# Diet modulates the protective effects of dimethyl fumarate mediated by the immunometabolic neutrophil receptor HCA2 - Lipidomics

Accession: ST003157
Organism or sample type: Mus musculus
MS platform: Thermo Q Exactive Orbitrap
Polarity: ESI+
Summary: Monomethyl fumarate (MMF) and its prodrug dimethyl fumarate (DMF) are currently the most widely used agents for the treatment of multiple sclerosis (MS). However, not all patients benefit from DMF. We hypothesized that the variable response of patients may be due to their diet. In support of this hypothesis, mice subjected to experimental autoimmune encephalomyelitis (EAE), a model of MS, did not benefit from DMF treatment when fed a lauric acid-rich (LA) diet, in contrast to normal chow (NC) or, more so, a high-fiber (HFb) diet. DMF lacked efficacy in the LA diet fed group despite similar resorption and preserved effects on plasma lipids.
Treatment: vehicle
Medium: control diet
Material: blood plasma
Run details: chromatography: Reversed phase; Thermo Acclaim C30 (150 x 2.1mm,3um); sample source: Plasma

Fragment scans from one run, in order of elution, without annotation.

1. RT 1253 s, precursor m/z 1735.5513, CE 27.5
mz[578.523] = 100
mz[577.516] = 98
mz[576.509] = 89
mz[602.524] = 88
mz[879.744] = 61
mz[603.528] = 59
mz[601.519] = 56
mz[575.506] = 54
mz[579.526] = 51
mz[604.537] = 33
mz[265.253] = 19
mz[263.238] = 14
mz[580.535] = 13
mz[239.237] = 13

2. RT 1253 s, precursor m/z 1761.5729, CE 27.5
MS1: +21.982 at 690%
mz[602.525] = 100
mz[603.532] = 79
mz[601.520] = 72
mz[604.539] = 65
mz[577.516] = 58
mz[578.523] = 42
mz[576.509] = 40
mz[905.757] = 35
mz[579.529] = 32
mz[575.508] = 31
mz[605.542] = 27
mz[879.745] = 26
mz[265.254] = 19
mz[263.239] = 14

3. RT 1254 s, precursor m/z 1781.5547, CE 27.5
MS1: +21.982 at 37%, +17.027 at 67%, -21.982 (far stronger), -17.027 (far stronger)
mz[577.523] = 100
mz[575.510] = 92
mz[601.524] = 87
mz[603.532] = 68
mz[579.534] = 54
mz[651.538] = 43
mz[501.504] = 35
mz[201.869] = 32
mz[305.913] = 28
mz[123.117] = 21

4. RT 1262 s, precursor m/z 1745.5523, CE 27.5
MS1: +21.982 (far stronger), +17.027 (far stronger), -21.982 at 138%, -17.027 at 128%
mz[884.768] = 100
mz[883.768] = 83
mz[885.786] = 58
mz[882.782] = 56
mz[996.266] = 50
mz[1146.084] = 46
mz[1086.158] = 41
mz[196.177] = 34
mz[612.361] = 32
mz[235.899] = 32
mz[203.062] = 30
mz[248.764] = 29
mz[190.352] = 24
mz[134.591] = 20

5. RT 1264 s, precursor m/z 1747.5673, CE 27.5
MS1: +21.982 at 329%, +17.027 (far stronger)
mz[577.521] = 100
mz[603.536] = 94
mz[589.519] = 48
mz[601.521] = 40
mz[591.542] = 39
mz[265.254] = 19
mz[575.508] = 14
mz[884.264] = 12
mz[615.541] = 11
mz[1281.786] = 11
mz[149.133] = 10
mz[856.081] = 9
mz[304.297] = 9
mz[121.101] = 9

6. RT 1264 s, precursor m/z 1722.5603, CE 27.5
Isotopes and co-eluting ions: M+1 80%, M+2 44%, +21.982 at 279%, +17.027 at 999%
mz[577.521] = 100
mz[603.534] = 52
mz[589.522] = 36
mz[578.527] = 34
mz[575.506] = 26
mz[563.509] = 24
mz[565.518] = 22
mz[604.542] = 17
mz[590.521] = 15
mz[265.254] = 13
mz[551.502] = 13
mz[1063.050] = 12
mz[879.303] = 11
mz[845.511] = 11

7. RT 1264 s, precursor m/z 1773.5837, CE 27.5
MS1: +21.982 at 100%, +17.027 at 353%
mz[603.537] = 100
mz[577.522] = 67
mz[617.556] = 62
mz[589.526] = 31
mz[601.521] = 31
mz[604.537] = 29
mz[615.538] = 26
mz[591.542] = 22
mz[616.547] = 22
mz[599.508] = 19
mz[149.133] = 18
mz[265.253] = 18
mz[1360.635] = 17
mz[578.529] = 17

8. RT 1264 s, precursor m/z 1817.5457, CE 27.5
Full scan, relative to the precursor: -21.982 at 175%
mz[931.770] = 100
mz[604.542] = 92
mz[957.794] = 70
mz[932.777] = 66
mz[603.533] = 65
mz[630.556] = 49
mz[605.549] = 49
mz[958.809] = 39
mz[907.783] = 36
mz[602.527] = 35
mz[631.568] = 27
mz[629.553] = 24
mz[625.521] = 23
mz[265.253] = 21

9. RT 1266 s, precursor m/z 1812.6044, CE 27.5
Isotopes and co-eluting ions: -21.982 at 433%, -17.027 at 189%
mz[603.537] = 100
mz[605.550] = 87
mz[577.522] = 43
mz[604.541] = 27
mz[606.557] = 27
mz[265.255] = 23
mz[341.309] = 20
mz[601.517] = 17
mz[627.539] = 16
mz[631.573] = 16
mz[625.528] = 15
mz[339.292] = 13
mz[135.118] = 12
mz[629.552] = 11

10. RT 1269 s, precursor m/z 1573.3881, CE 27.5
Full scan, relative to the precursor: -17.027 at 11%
mz[577.521] = 100
mz[603.536] = 67
mz[578.525] = 51
mz[604.540] = 29
mz[265.254] = 13
mz[109.101] = 7
mz[579.535] = 6
mz[575.508] = 6
mz[121.101] = 5
mz[239.237] = 5
mz[135.117] = 4
mz[247.243] = 4
mz[266.257] = 4
mz[123.117] = 4

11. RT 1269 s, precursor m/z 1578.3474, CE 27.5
mz[881.760] = 100
mz[882.762] = 88
mz[599.503] = 15
mz[577.522] = 13
mz[625.520] = 11
mz[600.508] = 8
mz[626.525] = 6
mz[578.523] = 5
mz[605.969] = 4
mz[772.031] = 4
mz[555.056] = 3
mz[343.902] = 3
mz[249.354] = 3
mz[157.992] = 3

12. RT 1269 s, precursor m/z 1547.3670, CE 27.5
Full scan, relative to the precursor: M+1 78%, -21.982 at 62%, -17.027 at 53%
mz[577.520] = 100
mz[551.506] = 47
mz[1496.230] = 6
mz[1467.543] = 6
mz[109.101] = 6
mz[265.252] = 5
mz[496.629] = 4
mz[369.351] = 4
mz[374.959] = 4
mz[380.465] = 4
mz[472.226] = 4
mz[239.237] = 4
mz[199.609] = 4
mz[175.725] = 3

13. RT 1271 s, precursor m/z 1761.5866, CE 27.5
mz[603.537] = 100
mz[577.521] = 66
mz[604.541] = 36
mz[605.552] = 24
mz[601.521] = 24
mz[578.525] = 19
mz[265.253] = 15
mz[575.506] = 10
mz[629.555] = 9
mz[135.117] = 8
mz[606.555] = 8
mz[602.524] = 7
mz[121.102] = 6
mz[339.289] = 6

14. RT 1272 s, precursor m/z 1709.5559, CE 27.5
mz[577.521] = 100
mz[603.537] = 39
mz[578.524] = 38
mz[551.506] = 24
mz[604.538] = 12
mz[265.254] = 11
mz[552.511] = 10
mz[579.538] = 6
mz[239.237] = 6
mz[575.503] = 4
mz[1155.630] = 4
mz[135.117] = 4
mz[123.117] = 4
mz[121.101] = 3

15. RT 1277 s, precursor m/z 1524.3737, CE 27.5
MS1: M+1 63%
mz[577.520] = 100
mz[551.509] = 44
mz[552.504] = 41
mz[578.520] = 39
mz[378.943] = 32
mz[776.301] = 31
mz[141.268] = 30
mz[484.277] = 29
mz[117.407] = 28
mz[586.194] = 28
mz[110.588] = 27
mz[399.624] = 27
mz[107.868] = 26
mz[119.052] = 24

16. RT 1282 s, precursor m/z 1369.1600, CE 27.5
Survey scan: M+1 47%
mz[695.576] = 100
mz[696.579] = 100
mz[327.230] = 90
mz[328.233] = 28
mz[369.352] = 6
mz[696.703] = 3
mz[370.356] = 3
mz[161.133] = 3
mz[147.118] = 2
mz[95.085] = 2
mz[689.011] = 2

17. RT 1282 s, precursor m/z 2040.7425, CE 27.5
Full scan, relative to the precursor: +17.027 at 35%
mz[695.576] = 100
mz[327.230] = 42
mz[696.578] = 24
mz[369.354] = 5
mz[328.234] = 3
mz[370.357] = 2

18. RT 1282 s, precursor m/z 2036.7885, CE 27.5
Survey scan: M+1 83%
mz[369.353] = 100
mz[370.356] = 14
mz[147.117] = 11
mz[161.133] = 11
mz[175.149] = 6
mz[243.211] = 5
mz[149.133] = 5
mz[215.180] = 5
mz[259.243] = 4
mz[287.274] = 4
mz[189.164] = 3
mz[233.227] = 3
mz[203.180] = 3
mz[257.226] = 3

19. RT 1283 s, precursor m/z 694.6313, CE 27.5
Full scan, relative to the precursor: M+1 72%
mz[91.949] = 100
mz[371.360] = 81
mz[327.230] = 74
mz[372.363] = 45
mz[370.355] = 40
mz[161.134] = 37
mz[147.117] = 36
mz[109.101] = 36
mz[91.955] = 35
mz[373.364] = 28
mz[434.806] = 28
mz[144.186] = 26
mz[90.859] = 25

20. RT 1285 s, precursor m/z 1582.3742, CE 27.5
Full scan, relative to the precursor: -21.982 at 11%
mz[909.793] = 100
mz[910.795] = 93
mz[627.536] = 14
mz[625.521] = 10
mz[605.554] = 10
mz[626.524] = 6
mz[603.536] = 5
mz[628.539] = 4
mz[883.773] = 4
mz[606.557] = 4
mz[684.781] = 3
mz[289.444] = 3
mz[423.827] = 3
mz[398.460] = 2

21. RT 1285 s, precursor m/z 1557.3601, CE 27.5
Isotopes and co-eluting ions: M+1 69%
mz[883.776] = 100
mz[884.778] = 77
mz[601.521] = 10
mz[627.535] = 9
mz[599.504] = 8
mz[577.523] = 7
mz[628.543] = 6
mz[579.536] = 5
mz[605.556] = 4
mz[1128.518] = 4
mz[578.523] = 4
mz[415.680] = 3
mz[174.330] = 3
mz[134.822] = 3

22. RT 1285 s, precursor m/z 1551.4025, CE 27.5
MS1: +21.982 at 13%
mz[577.521] = 100
mz[605.554] = 97
mz[579.536] = 87
mz[551.508] = 11
mz[1304.292] = 11
mz[613.126] = 11
mz[526.396] = 10
mz[763.862] = 9
mz[741.132] = 9
mz[263.492] = 7
mz[123.117] = 6
mz[157.349] = 6
mz[109.101] = 5
mz[109.476] = 4

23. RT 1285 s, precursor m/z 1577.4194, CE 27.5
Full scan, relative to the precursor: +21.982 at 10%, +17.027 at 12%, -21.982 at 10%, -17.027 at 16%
mz[605.551] = 100
mz[603.540] = 51
mz[577.524] = 32
mz[631.572] = 24
mz[1402.019] = 13
mz[1491.622] = 11
mz[265.253] = 11
mz[1258.511] = 11
mz[682.706] = 11
mz[316.443] = 8
mz[336.986] = 8
mz[190.447] = 6
mz[185.696] = 6
mz[138.580] = 6

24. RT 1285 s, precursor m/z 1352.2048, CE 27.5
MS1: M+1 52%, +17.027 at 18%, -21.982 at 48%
mz[369.354] = 100
mz[161.134] = 48
mz[370.356] = 46
mz[754.444] = 38
mz[393.713] = 34
mz[266.849] = 34
mz[833.222] = 34
mz[246.749] = 32
mz[147.078] = 31
mz[152.898] = 30

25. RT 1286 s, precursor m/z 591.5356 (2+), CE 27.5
mz[591.532] = 100
mz[91.952] = 91
mz[85.102] = 80
mz[95.086] = 68
mz[97.102] = 49
mz[83.086] = 46
mz[109.102] = 35
mz[111.117] = 30
mz[880.266] = 23
mz[121.101] = 23
mz[123.117] = 23
mz[730.733] = 23
mz[107.086] = 22
mz[286.544] = 22

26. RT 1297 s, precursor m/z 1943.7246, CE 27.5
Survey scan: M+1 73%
mz[671.576] = 100
mz[303.230] = 35
mz[672.580] = 22
mz[369.353] = 11
mz[370.357] = 7
mz[645.559] = 4
mz[439.172] = 3
mz[304.233] = 2
mz[383.902] = 2
mz[243.209] = 2

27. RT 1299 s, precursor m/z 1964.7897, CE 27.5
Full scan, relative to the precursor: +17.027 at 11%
mz[369.353] = 100
mz[370.356] = 14
mz[161.133] = 11
mz[147.117] = 9
mz[135.117] = 8
mz[243.211] = 6
mz[175.149] = 5
mz[259.243] = 5
mz[287.274] = 4
mz[149.133] = 4
mz[203.180] = 4
mz[233.227] = 4
mz[215.180] = 3
mz[189.164] = 3

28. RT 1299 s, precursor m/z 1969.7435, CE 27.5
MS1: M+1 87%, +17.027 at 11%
mz[671.576] = 100
mz[303.230] = 31
mz[672.579] = 27
mz[369.353] = 12
mz[370.357] = 7
mz[383.369] = 4
mz[161.132] = 3
mz[147.117] = 2
mz[304.234] = 2
mz[384.372] = 2
mz[135.116] = 2

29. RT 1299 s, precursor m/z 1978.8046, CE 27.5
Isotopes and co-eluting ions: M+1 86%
mz[369.353] = 100
mz[383.368] = 41
mz[161.133] = 15
mz[370.356] = 15
mz[147.117] = 14
mz[243.211] = 9
mz[175.149] = 8
mz[384.370] = 5
mz[259.243] = 5
mz[149.133] = 5
mz[257.227] = 5
mz[233.227] = 4
mz[287.274] = 4
mz[189.165] = 4

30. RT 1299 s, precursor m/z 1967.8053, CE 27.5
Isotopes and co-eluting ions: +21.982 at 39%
mz[369.353] = 100
mz[370.356] = 49
mz[383.369] = 24
mz[147.117] = 16
mz[161.133] = 15
mz[135.117] = 11
mz[371.361] = 10
mz[384.371] = 8
mz[175.148] = 8
mz[243.211] = 8
mz[189.164] = 7
mz[149.133] = 7
mz[203.179] = 6
mz[287.274] = 5

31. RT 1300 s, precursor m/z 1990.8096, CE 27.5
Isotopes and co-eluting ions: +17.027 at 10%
mz[369.353] = 100
mz[383.369] = 41
mz[370.358] = 21
mz[161.133] = 14
mz[147.117] = 12
mz[189.164] = 9
mz[287.275] = 7
mz[259.244] = 6
mz[247.243] = 6
mz[175.148] = 6
mz[149.133] = 5
mz[257.227] = 5
mz[243.212] = 5
mz[1988.549] = 5

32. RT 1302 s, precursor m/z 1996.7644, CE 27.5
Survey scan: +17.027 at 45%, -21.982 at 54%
mz[671.575] = 100
mz[303.231] = 61
mz[397.384] = 52
mz[699.607] = 49
mz[685.596] = 44
mz[369.354] = 36
mz[383.369] = 31
mz[398.388] = 28
mz[697.593] = 27
mz[370.355] = 20
mz[384.374] = 19
mz[161.133] = 17
mz[147.117] = 15
mz[243.212] = 12

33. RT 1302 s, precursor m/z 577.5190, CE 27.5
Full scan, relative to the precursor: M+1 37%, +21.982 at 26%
mz[577.513] = 100
mz[95.086] = 100
mz[57.070] = 93
mz[71.086] = 90
mz[83.086] = 83
mz[81.070] = 71
mz[109.102] = 68
mz[69.070] = 63
mz[91.950] = 60
mz[85.101] = 58
mz[97.101] = 57
mz[67.055] = 52
mz[121.102] = 36
mz[135.117] = 30

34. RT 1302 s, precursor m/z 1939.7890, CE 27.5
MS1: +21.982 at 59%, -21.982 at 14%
mz[369.353] = 100
mz[383.368] = 32
mz[147.117] = 12
mz[370.358] = 11
mz[135.117] = 9
mz[161.132] = 7
mz[243.211] = 7
mz[1462.973] = 7
mz[525.697] = 6
mz[362.620] = 6
mz[916.852] = 6
mz[175.148] = 5
mz[287.276] = 5
mz[487.212] = 5

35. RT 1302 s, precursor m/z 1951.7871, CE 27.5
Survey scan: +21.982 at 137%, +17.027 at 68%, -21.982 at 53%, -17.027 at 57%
mz[369.353] = 100
mz[1304.368] = 17
mz[1110.301] = 16
mz[994.660] = 14
mz[383.364] = 14
mz[292.626] = 13
mz[427.445] = 13
mz[217.286] = 11
mz[273.291] = 10
mz[276.033] = 10
mz[162.824] = 9
mz[241.900] = 9
mz[135.117] = 9
mz[161.134] = 8

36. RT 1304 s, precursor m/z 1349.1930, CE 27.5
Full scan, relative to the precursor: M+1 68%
mz[303.230] = 100
mz[700.610] = 62
mz[699.607] = 56
mz[672.579] = 56
mz[671.575] = 51
mz[304.233] = 23
mz[685.595] = 16
mz[686.590] = 14
mz[398.386] = 6
mz[369.351] = 6
mz[397.387] = 6
mz[203.180] = 4
mz[342.882] = 4
mz[556.649] = 4

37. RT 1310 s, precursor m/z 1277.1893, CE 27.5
mz[91.954] = 100
mz[369.353] = 89
mz[91.948] = 88
mz[585.525] = 53
mz[798.265] = 53
mz[212.761] = 45
mz[211.898] = 44
mz[109.101] = 43
mz[233.836] = 42

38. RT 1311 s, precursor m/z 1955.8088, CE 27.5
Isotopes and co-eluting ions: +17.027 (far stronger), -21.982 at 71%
mz[369.352] = 100
mz[370.357] = 41
mz[680.636] = 32
mz[1029.159] = 17
mz[147.117] = 17
mz[1477.554] = 17
mz[222.753] = 10
mz[177.158] = 10
mz[165.386] = 10
mz[150.430] = 8
mz[149.040] = 8

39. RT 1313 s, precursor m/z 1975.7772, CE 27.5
mz[673.592] = 100
mz[369.352] = 56
mz[305.246] = 38
mz[674.595] = 23
mz[370.356] = 16
mz[161.133] = 8
mz[147.117] = 6
mz[371.358] = 6
mz[243.211] = 4
mz[175.149] = 4
mz[306.249] = 3
mz[259.242] = 3
mz[203.180] = 3
mz[149.132] = 3

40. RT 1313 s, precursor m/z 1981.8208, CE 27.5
mz[369.352] = 100
mz[370.356] = 85
mz[673.592] = 75
mz[371.359] = 33
mz[680.636] = 32
mz[305.246] = 24
mz[161.133] = 16
mz[147.117] = 15
mz[312.290] = 10
mz[175.149] = 9
mz[243.212] = 9
mz[162.136] = 7
mz[203.180] = 6
mz[149.133] = 6

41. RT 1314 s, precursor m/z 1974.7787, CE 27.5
mz[673.591] = 100
mz[369.353] = 83
mz[370.356] = 72
mz[305.246] = 30
mz[371.359] = 27
mz[161.133] = 14
mz[147.117] = 13
mz[243.211] = 6
mz[175.148] = 6
mz[149.132] = 5
mz[162.136] = 5
mz[259.241] = 5
mz[189.164] = 4
mz[257.227] = 4

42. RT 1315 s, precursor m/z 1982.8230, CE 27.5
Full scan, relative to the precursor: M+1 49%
mz[673.592] = 100
mz[680.635] = 50
mz[369.353] = 47
mz[305.246] = 42
mz[674.598] = 29
mz[312.289] = 18
mz[370.355] = 16
mz[681.636] = 10
mz[161.133] = 8
mz[371.361] = 5
mz[147.117] = 5
mz[243.211] = 4
mz[305.214] = 3
mz[215.180] = 3

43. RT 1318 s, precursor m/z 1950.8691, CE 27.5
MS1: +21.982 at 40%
mz[369.353] = 100
mz[370.356] = 15
mz[674.594] = 14
mz[673.592] = 14
mz[161.133] = 11
mz[147.117] = 11
mz[305.246] = 9
mz[135.117] = 7
mz[675.598] = 6
mz[243.211] = 6
mz[175.149] = 5
mz[149.133] = 4
mz[233.227] = 4
mz[215.180] = 4

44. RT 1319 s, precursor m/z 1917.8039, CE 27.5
mz[369.353] = 100
mz[370.356] = 15
mz[147.117] = 11
mz[161.133] = 10
mz[135.117] = 7
mz[243.211] = 6
mz[175.149] = 6
mz[215.180] = 4
mz[149.133] = 4
mz[259.243] = 4
mz[287.274] = 4
mz[233.227] = 4
mz[189.164] = 4
mz[203.180] = 4

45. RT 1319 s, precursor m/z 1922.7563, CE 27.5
mz[673.591] = 100
mz[305.246] = 42
mz[647.576] = 29
mz[674.595] = 24
mz[369.353] = 20
mz[279.230] = 13
mz[370.356] = 9
mz[648.579] = 7
mz[371.360] = 5
mz[306.249] = 4
mz[147.117] = 4
mz[161.133] = 4
mz[243.211] = 2

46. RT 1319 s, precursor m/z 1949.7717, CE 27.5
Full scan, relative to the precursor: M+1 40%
mz[673.592] = 100
mz[305.246] = 38
mz[674.595] = 28
mz[369.353] = 24
mz[370.356] = 8
mz[647.575] = 4
mz[306.249] = 4
mz[147.117] = 4
mz[161.133] = 4
mz[371.360] = 3
mz[135.116] = 3
mz[279.229] = 2

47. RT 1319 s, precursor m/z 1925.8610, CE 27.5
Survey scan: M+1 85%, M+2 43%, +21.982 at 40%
mz[369.353] = 100
mz[674.595] = 21
mz[673.591] = 18
mz[370.356] = 18
mz[161.133] = 12
mz[305.246] = 11
mz[147.117] = 10
mz[675.600] = 10
mz[135.117] = 7
mz[648.580] = 6
mz[243.211] = 6
mz[175.149] = 5
mz[647.576] = 5
mz[215.180] = 5

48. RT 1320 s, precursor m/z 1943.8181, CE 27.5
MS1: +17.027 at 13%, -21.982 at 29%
mz[369.353] = 100
mz[370.356] = 14
mz[161.133] = 10
mz[147.117] = 9
mz[135.117] = 7
mz[243.211] = 6
mz[175.149] = 5
mz[149.133] = 4
mz[287.274] = 4
mz[215.180] = 4
mz[257.227] = 4
mz[259.243] = 4
mz[233.227] = 4
mz[189.164] = 4

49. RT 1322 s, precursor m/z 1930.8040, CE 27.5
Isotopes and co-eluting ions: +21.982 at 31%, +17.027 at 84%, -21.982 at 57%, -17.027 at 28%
mz[680.635] = 100
mz[312.289] = 31
mz[681.639] = 30
mz[647.572] = 26
mz[369.352] = 26
mz[279.230] = 13
mz[370.355] = 12
mz[648.583] = 11
mz[219.582] = 5
mz[135.117] = 5
mz[976.229] = 5
mz[447.038] = 5
mz[325.430] = 5
mz[147.117] = 4

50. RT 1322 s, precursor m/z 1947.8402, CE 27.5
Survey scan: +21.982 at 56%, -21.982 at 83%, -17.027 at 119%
mz[369.352] = 100
mz[370.356] = 51
mz[383.368] = 39
mz[147.117] = 22
mz[161.133] = 20
mz[397.387] = 17
mz[135.117] = 15
mz[384.370] = 14
mz[149.132] = 10
mz[398.388] = 10
mz[175.148] = 9
mz[243.211] = 9
mz[371.363] = 9
mz[203.179] = 8

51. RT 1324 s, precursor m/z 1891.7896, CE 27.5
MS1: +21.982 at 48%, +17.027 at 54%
mz[369.353] = 100
mz[370.356] = 14
mz[161.133] = 13
mz[147.117] = 11
mz[135.117] = 8
mz[243.212] = 7
mz[175.149] = 6
mz[189.165] = 5
mz[215.180] = 5
mz[259.244] = 5
mz[233.228] = 4
mz[149.133] = 4
mz[257.228] = 4
mz[229.196] = 4

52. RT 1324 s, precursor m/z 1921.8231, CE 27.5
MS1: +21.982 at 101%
mz[369.353] = 100
mz[370.356] = 56
mz[383.368] = 20
mz[147.117] = 16
mz[161.133] = 15
mz[175.148] = 13
mz[371.363] = 13
mz[135.117] = 10
mz[243.211] = 9
mz[149.133] = 8
mz[671.580] = 7
mz[384.371] = 6
mz[233.227] = 6
mz[189.164] = 6

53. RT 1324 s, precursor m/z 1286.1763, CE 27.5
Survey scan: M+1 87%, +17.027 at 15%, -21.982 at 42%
mz[661.593] = 100
mz[279.231] = 98
mz[647.572] = 96
mz[91.949] = 57
mz[293.246] = 38
mz[369.354] = 27
mz[702.625] = 16
mz[757.971] = 15
mz[161.133] = 15

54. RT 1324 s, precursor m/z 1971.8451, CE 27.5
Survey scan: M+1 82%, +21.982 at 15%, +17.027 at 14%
mz[369.352] = 100
mz[383.370] = 28
mz[370.356] = 22
mz[680.642] = 22
mz[673.598] = 16
mz[681.641] = 16
mz[397.381] = 16
mz[147.117] = 16
mz[687.608] = 14
mz[1442.429] = 14
mz[1105.312] = 12
mz[486.096] = 10
mz[161.134] = 10
mz[285.450] = 10

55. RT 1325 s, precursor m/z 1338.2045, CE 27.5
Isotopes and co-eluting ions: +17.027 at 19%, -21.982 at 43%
mz[673.589] = 100
mz[305.246] = 90
mz[687.602] = 83
mz[369.355] = 42
mz[398.389] = 29
mz[383.363] = 27
mz[147.117] = 27
mz[294.930] = 26
mz[328.705] = 26
mz[306.363] = 25
mz[509.507] = 24
mz[370.358] = 23
mz[161.991] = 23
mz[156.052] = 22

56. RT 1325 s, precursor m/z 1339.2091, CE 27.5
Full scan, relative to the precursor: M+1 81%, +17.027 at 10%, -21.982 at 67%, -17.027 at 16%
mz[305.247] = 100
mz[687.607] = 66
mz[673.584] = 64
mz[688.609] = 63
mz[1234.182] = 33
mz[555.058] = 32
mz[831.942] = 31
mz[634.266] = 31
mz[810.119] = 31
mz[559.966] = 30
mz[969.181] = 29
mz[312.220] = 26

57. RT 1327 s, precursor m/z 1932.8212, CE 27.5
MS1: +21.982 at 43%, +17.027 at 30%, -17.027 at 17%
mz[369.353] = 100
mz[370.357] = 17
mz[161.132] = 13
mz[383.368] = 11
mz[147.117] = 11
mz[135.116] = 8
mz[149.132] = 7
mz[1173.519] = 6
mz[215.181] = 6
mz[203.179] = 6
mz[1078.500] = 5
mz[381.285] = 5
mz[175.148] = 5
mz[341.808] = 5

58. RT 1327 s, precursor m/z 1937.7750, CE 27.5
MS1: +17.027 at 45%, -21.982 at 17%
mz[673.590] = 100
mz[305.246] = 30
mz[369.353] = 21
mz[687.612] = 20
mz[674.599] = 16
mz[647.573] = 14
mz[370.357] = 14
mz[435.482] = 11
mz[279.231] = 10
mz[661.599] = 10
mz[982.161] = 9
mz[371.362] = 9
mz[1101.431] = 9
mz[384.604] = 8

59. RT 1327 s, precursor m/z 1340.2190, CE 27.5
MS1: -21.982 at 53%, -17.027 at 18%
mz[701.620] = 100
mz[369.353] = 90
mz[305.246] = 70
mz[687.603] = 47
mz[383.367] = 45
mz[677.752] = 41
mz[1016.194] = 38
mz[364.754] = 35
mz[147.117] = 35
mz[161.133] = 34
mz[135.118] = 28
mz[113.063] = 27

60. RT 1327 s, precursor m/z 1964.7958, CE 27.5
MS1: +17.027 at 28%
mz[369.353] = 100
mz[305.247] = 84
mz[673.594] = 78
mz[687.606] = 57
mz[674.598] = 55
mz[701.630] = 45
mz[675.605] = 41
mz[621.133] = 31
mz[202.025] = 23
mz[279.328] = 21
mz[220.923] = 21
mz[147.117] = 20
mz[146.370] = 14
